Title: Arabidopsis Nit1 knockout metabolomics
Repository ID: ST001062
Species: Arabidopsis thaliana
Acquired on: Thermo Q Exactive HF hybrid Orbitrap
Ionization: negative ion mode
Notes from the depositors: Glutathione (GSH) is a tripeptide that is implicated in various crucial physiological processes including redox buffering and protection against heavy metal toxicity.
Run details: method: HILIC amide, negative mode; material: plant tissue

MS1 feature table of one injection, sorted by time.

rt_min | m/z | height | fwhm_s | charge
7.46 | 160.007 | 6.0e5 | 3 | -
7.46 | 340.071 | 5.6e5 | 2 | 1
7.48 | 85.028 | 8.7e5 | 2 | -
7.50 | 146.965 | 2.4e6 | 3 | -
7.50 | 313.114 | 2.2e6 | 17 | -
7.50 | 129.018 | 2.1e6 | 7 | -
7.50 | 358.100 | 1.2e6 | 3 | -
7.50 | 87.008 | 9.6e5 | 4 | -
7.50 | 129.975 | 7.2e5 | 2 | -
7.50 | 341.109 | 6.9e5 | 3 | 1
7.50 | 330.105 | 5.4e5 | 3 | 1
7.50 | 202.072 | 4.7e5 | 11 | 1
7.50 | 352.125 | 3.4e5 | 2 | -
7.50 | 283.079 | 8.9e5 | 15 | 1
7.51 | 101.023 | 1.5e6 | 4 | -
7.52 | 501.162 | 1.8e6 | 2 | 1
7.52 | 100.932 | 6.9e5 | 2 | -
7.52 | 159.065 | 4.1e5 | 2 | -
7.52 | 103.003 | 3.1e5 | 2 | -
7.53 | 188.056 | 3.2e6 | 12 | 1
7.53 | 191.019 | 2.3e6 | 4 | 1
7.53 | 91.002 | 1.7e6 | 9 | -
7.53 | 223.025 | 1.7e6 | 2 | 1
7.53 | 303.036 | 1.1e6 | 2 | 1
7.53 | 145.013 | 1.0e6 | 4 | 1
7.53 | 207.029 | 9.4e5 | 2 | 1
7.53 | 313.093 | 8.8e5 | 2 | -
7.53 | 325.057 | 8.3e5 | 2 | -
7.53 | 231.932 | 7.7e5 | 2 | -
7.53 | 147.029 | 7.6e5 | 5 | 1
7.53 | 299.078 | 6.8e5 | 3 | -
7.53 | 160.061 | 6.4e5 | 4 | -
7.53 | 518.045 | 6.4e5 | 3 | 1
7.53 | 534.019 | 6.0e5 | 3 | -
7.53 | 209.009 | 4.9e5 | 2 | -
7.53 | 88.987 | 4.7e5 | 2 | -
7.53 | 511.184 | 3.8e5 | 2 | -
7.53 | 233.030 | 3.8e5 | 2 | -
7.53 | 241.047 | 3.8e5 | 2 | -
7.53 | 362.073 | 3.6e5 | 2 | -
7.53 | 380.084 | 3.1e5 | 3 | -
7.53 | 317.124 | 3.0e5 | 2 | -
7.53 | 399.057 | 3.0e5 | 2 | -
7.53 | 197.009 | 3.0e5 | 2 | -
7.53 | 135.044 | 2.9e5 | 2 | -
7.53 | 291.036 | 2.8e5 | 2 | -
7.53 | 339.072 | 2.7e5 | 3 | -
7.53 | 513.210 | 2.7e5 | 2 | 1
7.54 | 236.005 | 2.1e6 | 5 | 1
7.54 | 272.063 | 2.0e6 | 2 | 1
7.54 | 175.060 | 6.5e5 | 3 | 1
7.54 | 245.043 | 4.0e5 | 3 | -
7.54 | 208.028 | 3.1e5 | 2 | -
7.54 | 385.082 | 2.8e5 | 3 | -
7.55 | 133.050 | 3.0e6 | 2 | -
7.55 | 91.002 | 1.6e6 | 2 | -
7.55 | 101.023 | 1.1e6 | 2 | -
7.55 | 341.073 | 8.1e5 | 1 | -
7.55 | 160.061 | 8.0e5 | 1 | 1
7.55 | 172.061 | 7.9e5 | 4 | -
7.55 | 325.078 | 4.5e5 | 2 | -
7.55 | 260.003 | 4.2e5 | 1 | -
7.56 | 285.083 | 6.4e5 | 2 | -
7.56 | 234.023 | 4.0e5 | 1 | -
7.56 | 359.120 | 3.4e5 | 1 | -
7.56 | 352.125 | 3.2e5 | 2 | -
7.58 | 384.936 | 6.1e5 | 3 | -
7.58 | 452.923 | 3.6e5 | 3 | -
7.59 | 71.013 | 3.8e6 | 3 | -
7.59 | 248.961 | 2.4e6 | 3 | -
7.59 | 180.972 | 1.8e6 | 4 | -
7.59 | 316.948 | 1.2e6 | 4 | -
7.59 | 572.017 | 8.2e5 | 4 | 1
7.59 | 384.080 | 6.8e5 | 3 | -
7.59 | 184.059 | 3.8e5 | 3 | -
7.60 | 177.040 | 8.7e5 | 4 | -
7.60 | 182.043 | 7.0e5 | 3 | -
7.60 | 83.013 | 3.8e5 | 4 | -
7.60 | 222.983 | 3.7e5 | 4 | -
7.60 | 238.070 | 2.9e5 | 4 | -
7.61 | 61.987 | 3.8e6 | 4 | -
7.61 | 343.125 | 3.6e6 | 2 | 1
7.61 | 143.034 | 3.6e6 | 3 | 1
7.61 | 217.033 | 3.1e6 | 3 | -
7.61 | 309.113 | 3.0e6 | 3 | 1
7.61 | 243.012 | 3.0e6 | 3 | 1
7.61 | 209.066 | 2.8e6 | 2 | 1
7.61 | 168.033 | 2.5e6 | 2 | -
7.61 | 297.119 | 2.4e6 | 3 | 1
7.61 | 181.071 | 2.2e6 | 3 | -
7.61 | 99.008 | 2.1e6 | 3 | -
7.61 | 106.980 | 2.1e6 | 4 | -
7.61 | 278.032 | 2.0e6 | 4 | 1
7.61 | 131.034 | 1.9e6 | 3 | 1
7.61 | 219.014 | 1.8e6 | 2 | -
7.61 | 182.991 | 1.2e6 | 5 | -
7.61 | 133.066 | 1.2e6 | 5 | -
7.61 | 341.109 | 8.4e5 | 2 | -
7.61 | 196.022 | 8.3e5 | 3 | -
7.61 | 326.110 | 7.0e5 | 2 | -
7.61 | 490.014 | 6.8e5 | 4 | -
7.61 | 299.099 | 6.7e5 | 2 | -
7.61 | 231.049 | 6.1e5 | 4 | -
7.61 | 296.135 | 5.3e5 | 4 | -
7.61 | 109.010 | 5.2e5 | 4 | -
7.61 | 95.013 | 5.1e5 | 3 | -
7.61 | 346.019 | 4.9e5 | 3 | -
7.61 | 203.019 | 4.5e5 | 2 | -
7.61 | 332.982 | 4.1e5 | 4 | -
7.61 | 237.062 | 4.1e5 | 2 | -
7.61 | 125.023 | 4.0e5 | 2 | -
7.61 | 311.000 | 4.0e5 | 5 | -
7.61 | 75.007 | 3.9e5 | 4 | -
7.61 | 73.028 | 3.9e5 | 3 | -
7.61 | 174.968 | 3.7e5 | 3 | -
7.61 | 117.018 | 3.3e5 | 2 | -
7.61 | 190.035 | 3.3e5 | 2 | -
7.61 | 640.005 | 2.9e5 | 4 | -
7.61 | 221.066 | 2.8e5 | 1 | -
7.61 | 391.123 | 2.8e5 | 3 | -
7.61 | 247.044 | 2.7e5 | 4 | -
7.62 | 323.135 | 4.3e6 | 4 | 1
7.62 | 329.109 | 4.0e6 | 2 | 1
7.62 | 285.083 | 2.6e6 | 2 | -
7.62 | 308.099 | 2.5e6 | 2 | 1
7.62 | 221.049 | 2.0e6 | 4 | 1
7.62 | 174.016 | 1.5e6 | 2 | -
7.62 | 294.120 | 1.2e6 | 2 | -
7.62 | 146.045 | 1.2e6 | 3 | -
7.62 | 195.033 | 1.1e6 | 6 | -
7.62 | 359.120 | 1.1e6 | 2 | -
7.62 | 193.035 | 8.7e5 | 5 | -
7.62 | 447.173 | 5.6e5 | 2 | -
7.62 | 313.131 | 5.4e5 | 2 | -
7.62 | 234.023 | 5.1e5 | 2 | -
7.62 | 304.068 | 5.0e5 | 3 | -
7.62 | 129.038 | 4.9e5 | 7 | -
7.62 | 315.094 | 4.6e5 | 2 | -
7.62 | 177.076 | 4.3e5 | 3 | -
7.62 | 215.032 | 3.7e5 | 2 | -
7.62 | 277.054 | 3.6e5 | 1 | -
7.62 | 403.146 | 3.3e5 | 2 | -
7.62 | 321.081 | 3.2e5 | 3 | -
7.62 | 351.156 | 3.1e5 | 2 | -
7.62 | 116.071 | 1.1e6 | 8 | -
7.63 | 341.073 | 1.2e6 | 3 | -
7.63 | 223.028 | 7.5e5 | 6 | -
7.63 | 297.047 | 5.0e5 | 2 | -
7.64 | 238.036 | 3.5e6 | 3 | 1
7.64 | 172.097 | 3.4e6 | 4 | 1
7.64 | 122.024 | 3.3e6 | 3 | -
7.64 | 167.020 | 1.6e6 | 5 | -
7.64 | 188.056 | 1.5e6 | 5 | -
7.64 | 339.094 | 1.4e6 | 2 | -
7.64 | 295.067 | 1.0e6 | 3 | -
7.64 | 499.168 | 7.8e5 | 2 | -
7.64 | 357.083 | 7.7e5 | 2 | -
7.64 | 142.050 | 7.3e5 | 3 | -
7.64 | 189.076 | 5.9e5 | 3 | -
7.64 | 193.071 | 5.1e5 | 7 | -
7.64 | 373.039 | 4.4e5 | 3 | -
7.64 | 361.068 | 3.9e5 | 4 | -
7.64 | 144.066 | 3.6e5 | 3 | -
7.64 | 158.082 | 3.4e5 | 4 | -
7.64 | 216.051 | 3.1e5 | 3 | -
7.64 | 339.109 | 2.9e5 | 4 | -
7.64 | 79.956 | 2.8e5 | 4 | -
7.65 | 85.028 | 1.8e6 | 5 | -
7.65 | 111.008 | 1.4e6 | 3 | -
7.65 | 177.886 | 4.2e5 | 4 | -
7.65 | 219.051 | 4.1e5 | 5 | -
7.65 | 392.120 | 3.8e5 | 2 | -
7.65 | 397.081 | 3.5e5 | 2 | -
7.65 | 334.115 | 3.2e5 | 2 | -
7.65 | 501.126 | 2.9e5 | 2 | -
7.65 | 91.002 | 1.8e6 | 3 | -
7.65 | 355.089 | 1.6e6 | 3 | -
7.65 | 395.083 | 4.7e5 | 2 | -
7.65 | 414.068 | 4.4e5 | 2 | -
7.65 | 369.068 | 4.2e5 | 3 | -
7.65 | 320.063 | 2.9e5 | 4 | -
7.66 | 114.055 | 1.7e6 | 7 | -
7.66 | 175.662 | 4.3e5 | 2 | -
7.66 | 178.032 | 3.7e5 | 4 | -
7.66 | 367.089 | 3.6e5 | 2 | -
7.66 | 132.592 | 3.6e5 | 2 | -
7.66 | 133.435 | 3.0e5 | 3 | -
7.66 | 131.159 | 2.8e5 | 2 | -
7.66 | 216.088 | 2.7e5 | 3 | -
7.67 | 174.980 | 1.7e6 | 6 | -
7.67 | 72.992 | 6.5e5 | 9 | -
7.67 | 361.054 | 6.1e5 | 2 | -
7.67 | 238.021 | 4.7e5 | 3 | -
7.67 | 367.052 | 2.9e5 | 3 | -
7.67 | 185.021 | 2.6e6 | 3 | -
7.67 | 242.052 | 1.0e6 | 2 | -
7.67 | 164.064 | 5.5e5 | 2 | -
7.67 | 360.114 | 4.8e5 | 3 | -
7.67 | 260.003 | 4.3e5 | 2 | -
7.67 | 215.032 | 4.0e5 | 2 | -
7.68 | 272.063 | 4.0e6 | 3 | 1
7.68 | 191.056 | 3.0e6 | 6 | 1
7.68 | 359.120 | 2.3e6 | 2 | -
7.68 | 315.094 | 9.3e5 | 2 | -
7.68 | 254.015 | 8.1e5 | 3 | -
7.68 | 389.131 | 4.3e5 | 2 | -
7.68 | 157.061 | 2.7e5 | 4 | -
7.69 | 209.066 | 2.8e6 | 3 | 1
7.69 | 299.099 | 1.4e6 | 3 | 1
7.69 | 162.040 | 1.2e6 | 3 | -
7.69 | 467.168 | 8.5e5 | 2 | 1
7.69 | 233.080 | 4.5e5 | 3 | -
7.69 | 253.093 | 4.4e5 | 3 | -
7.69 | 255.072 | 3.3e5 | 3 | -
7.70 | 133.017 | 2.6e6 | 2 | -
7.70 | 147.029 | 2.6e6 | 7 | -
7.70 | 177.040 | 1.3e6 | 4 | -
7.70 | 133.008 | 1.0e6 | 5 | -
7.70 | 302.073 | 1.0e6 | 3 | 1
7.70 | 133.020 | 8.9e5 | 2 | -
7.70 | 245.043 | 6.6e5 | 3 | -
7.70 | 267.055 | 6.0e5 | 3 | -
7.70 | 144.029 | 3.7e5 | 4 | -
7.70 | 205.071 | 3.6e5 | 3 | -
7.70 | 128.959 | 3.1e5 | 5 | -
7.70 | 316.089 | 3.0e5 | 2 | -
7.70 | 201.088 | 2.9e5 | 3 | -
7.70 | 373.099 | 2.7e5 | 2 | -
7.71 | 239.060 | 1.1e6 | 3 | 1
7.71 | 382.101 | 7.5e5 | 2 | -
7.71 | 103.003 | 4.5e5 | 2 | -
7.71 | 101.023 | 1.3e6 | 2 | -
7.72 | 309.120 | 1.4e6 | 5 | 1
7.72 | 132.066 | 9.9e5 | 2 | -
7.72 | 289.018 | 6.0e5 | 6 | 1
7.72 | 500.142 | 2.9e5 | 3 | 1
7.73 | 103.003 | 7.7e5 | 1 | -
7.73 | 114.055 | 6.0e5 | 2 | -
7.74 | 91.002 | 2.1e6 | 8 | -
7.74 | 154.998 | 1.3e6 | 5 | 1
7.74 | 217.992 | 1.2e6 | 7 | 1
7.74 | 112.986 | 8.8e5 | 2 | -
7.74 | 215.019 | 8.3e5 | 4 | 1
7.74 | 133.008 | 7.2e5 | 7 | -
7.74 | 260.024 | 7.0e5 | 2 | 1
7.74 | 133.040 | 6.9e5 | 7 | 1
7.74 | 277.020 | 5.4e5 | 3 | 1
7.74 | 259.010 | 4.2e5 | 3 | -
7.74 | 429.053 | 2.8e5 | 3 | 1
7.75 | 202.035 | 2.4e6 | 4 | 1
7.75 | 103.003 | 1.1e6 | 5 | 1
7.75 | 175.035 | 5.7e5 | 2 | -
7.75 | 295.031 | 3.6e5 | 3 | 1
7.75 | 132.029 | 3.3e5 | 2 | -
7.77 | 199.024 | 5.0e5 | 2 | -
7.77 | 155.034 | 2.8e5 | 3 | -
7.78 | 88.039 | 6.2e5 | 1 | -
7.78 | 119.034 | 4.1e6 | 4 | 1
7.78 | 205.035 | 3.6e6 | 4 | 1
7.78 | 349.089 | 4.7e5 | 2 | -
7.78 | 380.084 | 4.5e5 | 2 | -
7.78 | 411.079 | 3.1e5 | 3 | 1
7.78 | 305.052 | 3.1e5 | 2 | -
7.82 | 252.055 | 1.0e6 | 2 | -
7.82 | 132.984 | 6.8e5 | 6 | -
7.82 | 261.073 | 4.6e5 | 2 | -
7.82 | 135.029 | 3.1e6 | 2 | -
7.82 | 133.008 | 6.2e5 | 11 | -
7.82 | 335.063 | 4.9e5 | 3 | 1
7.82 | 416.069 | 4.6e5 | 3 | 1
7.82 | 409.136 | 4.4e5 | 3 | 1
7.82 | 321.083 | 4.2e5 | 2 | -
7.82 | 247.057 | 3.7e5 | 2 | -
7.82 | 329.109 | 2.9e5 | 3 | -
7.82 | 365.146 | 2.8e5 | 3 | 1
7.83 | 343.125 | 1.1e6 | 3 | 1
7.83 | 297.119 | 6.0e5 | 3 | 1
7.83 | 360.115 | 5.8e5 | 3 | 1
7.83 | 314.089 | 3.9e5 | 3 | 1
7.83 | 270.099 | 2.9e5 | 3 | -
7.84 | 133.049 | 8.7e5 | 2 | -
7.84 | 269.070 | 2.7e5 | 6 | -
7.85 | 282.029 | 4.9e5 | 3 | -
7.85 | 193.035 | 6.2e5 | 3 | -
7.86 | 191.056 | 2.9e6 | 4 | 1
7.86 | 133.049 | 2.2e6 | 2 | 1
7.86 | 173.008 | 2.0e6 | 2 | 1
7.86 | 91.003 | 1.9e6 | 2 | -
7.86 | 159.077 | 5.3e5 | 2 | -
7.87 | 174.040 | 3.0e6 | 4 | 1
7.87 | 353.100 | 6.0e5 | 2 | 1
7.87 | 115.039 | 3.9e5 | 4 | -
7.88 | 506.152 | 3.5e5 | 3 | 1
7.89 | 165.040 | 7.0e5 | 2 | -
7.89 | 210.991 | 2.9e5 | 2 | -
7.90 | 337.078 | 1.2e6 | 3 | 1
7.91 | 132.983 | 4.2e5 | 4 | -
7.91 | 155.045 | 3.8e5 | 2 | -
7.92 | 179.001 | 2.5e6 | 10 | 1
7.92 | 128.034 | 2.3e6 | 27 | -
7.92 | 348.058 | 3.3e5 | 3 | 1
7.92 | 365.071 | 3.5e5 | 3 | 1
7.93 | 343.125 | 4.3e5 | 3 | -
7.94 | 91.002 | 2.0e6 | 6 | -
7.94 | 159.077 | 5.9e5 | 3 | -
7.94 | 144.029 | 5.2e5 | 5 | -
7.94 | 373.100 | 2.9e5 | 4 | -
7.95 | 252.055 | 1.2e6 | 3 | -
7.95 | 294.045 | 9.6e5 | 9 | -
7.95 | 360.115 | 3.6e5 | 4 | -
7.95 | 75.007 | 3.5e5 | 4 | -
7.97 | 154.998 | 1.1e6 | 3 | -
7.97 | 91.058 | 9.8e5 | 4 | -
7.97 | 221.067 | 3.0e5 | 3 | -
7.98 | 419.141 | 3.3e6 | 4 | 1
7.98 | 287.052 | 3.0e6 | 2 | 1
7.98 | 71.013 | 2.0e6 | 5 | -
7.98 | 173.008 | 1.7e6 | 3 | -
7.98 | 193.071 | 1.6e6 | 10 | -
7.98 | 239.059 | 1.2e6 | 4 | -
7.98 | 105.018 | 9.9e5 | 3 | -
7.98 | 111.019 | 9.9e5 | 2 | -
7.98 | 146.965 | 9.3e5 | 5 | -
7.98 | 117.018 | 9.2e5 | 5 | -
7.98 | 188.056 | 9.1e5 | 5 | -
7.98 | 72.992 | 7.9e5 | 5 | -
7.98 | 375.115 | 7.9e5 | 5 | -
7.98 | 345.104 | 7.4e5 | 4 | -
7.98 | 254.015 | 6.4e5 | 5 | -
7.98 | 277.055 | 6.0e5 | 6 | -
7.98 | 205.071 | 6.0e5 | 3 | -
7.98 | 237.044 | 5.6e5 | 5 | -
7.98 | 401.094 | 5.6e5 | 4 | -
7.98 | 202.072 | 5.0e5 | 3 | -
7.98 | 85.028 | 4.9e5 | 4 | -
7.98 | 359.120 | 4.8e5 | 4 | -
7.98 | 221.049 | 4.5e5 | 3 | -
7.98 | 307.067 | 3.0e5 | 3 | -
7.98 | 215.115 | 3.0e5 | 2 | -
7.98 | 310.019 | 2.9e5 | 8 | -
7.98 | 245.030 | 2.7e5 | 3 | -
7.98 | 89.023 | 2.5e6 | 5 | -
7.98 | 366.068 | 6.2e5 | 3 | -
7.98 | 417.080 | 4.4e5 | 2 | -
7.98 | 385.045 | 3.5e5 | 3 | -
7.98 | 111.008 | 3.5e5 | 8 | -
7.98 | 133.436 | 2.7e5 | 2 | -
7.99 | 303.072 | 3.3e6 | 2 | 1
7.99 | 249.062 | 4.8e5 | 7 | -
7.99 | 404.105 | 2.7e5 | 2 | -
8.00 | 160.061 | 1.5e6 | 2 | -
8.00 | 215.023 | 4.8e5 | 2 | -
8.00 | 159.029 | 3.6e5 | 5 | -
8.00 | 154.965 | 3.3e5 | 2 | -
8.00 | 441.123 | 3.1e5 | 3 | -
8.01 | 131.045 | 2.8e5 | 2 | -
8.01 | 91.002 | 2.2e6 | 3 | -
8.02 | 61.987 | 3.4e6 | 2 | -
8.05 | 346.099 | 3.6e6 | 2 | 1
8.05 | 493.178 | 1.9e6 | 2 | 1
8.05 | 88.039 | 1.4e6 | 6 | -
8.05 | 449.152 | 8.4e5 | 9 | -
8.05 | 159.077 | 7.8e5 | 3 | -
8.05 | 146.081 | 6.3e5 | 3 | -
8.05 | 341.091 | 5.9e5 | 3 | -
8.05 | 110.984 | 5.0e5 | 1 | -
8.05 | 319.080 | 4.8e5 | 3 | -
8.05 | 307.067 | 3.7e5 | 2 | -
8.05 | 251.077 | 3.6e5 | 3 | -
8.05 | 475.131 | 4.6e5 | 3 | 1
8.05 | 233.024 | 2.7e5 | 3 | -
8.06 | 78.958 | 8.3e5 | 2 | -
8.06 | 183.974 | 3.5e5 | 2 | -
8.07 | 395.096 | 3.5e6 | 3 | 1
8.07 | 302.073 | 2.1e6 | 3 | 1
8.07 | 113.023 | 3.9e5 | 4 | -
8.08 | 351.070 | 3.2e6 | 2 | 1
8.08 | 310.057 | 2.8e6 | 2 | 1
8.08 | 91.002 | 2.1e6 | 6 | -
8.08 | 239.077 | 2.1e6 | 3 | 1
8.08 | 266.067 | 6.8e5 | 2 | -
8.08 | 450.156 | 5.9e5 | 2 | 1
8.08 | 111.008 | 4.5e5 | 3 | -
8.08 | 234.081 | 4.3e5 | 2 | -
8.08 | 216.062 | 3.9e5 | 2 | -
8.08 | 318.095 | 3.5e5 | 2 | -
8.08 | 431.105 | 3.3e5 | 2 | -
8.09 | 501.103 | 2.8e5 | 2 | -
8.10 | 78.958 | 1.7e6 | 2 | -
8.11 | 204.999 | 3.6e5 | 2 | -
8.12 | 222.978 | 1.2e6 | 5 | -
8.12 | 132.984 | 9.3e5 | 1 | -
8.12 | 233.078 | 6.2e5 | 2 | -
8.12 | 99.008 | 4.0e5 | 13 | -
8.12 | 250.039 | 3.3e5 | 3 | -
8.12 | 407.096 | 2.9e5 | 5 | -
8.12 | 356.953 | 2.9e5 | 4 | -
8.12 | 277.033 | 2.9e5 | 3 | -
8.12 | 119.053 | 2.8e6 | 1 | -
8.12 | 225.004 | 2.7e6 | 8 | 1
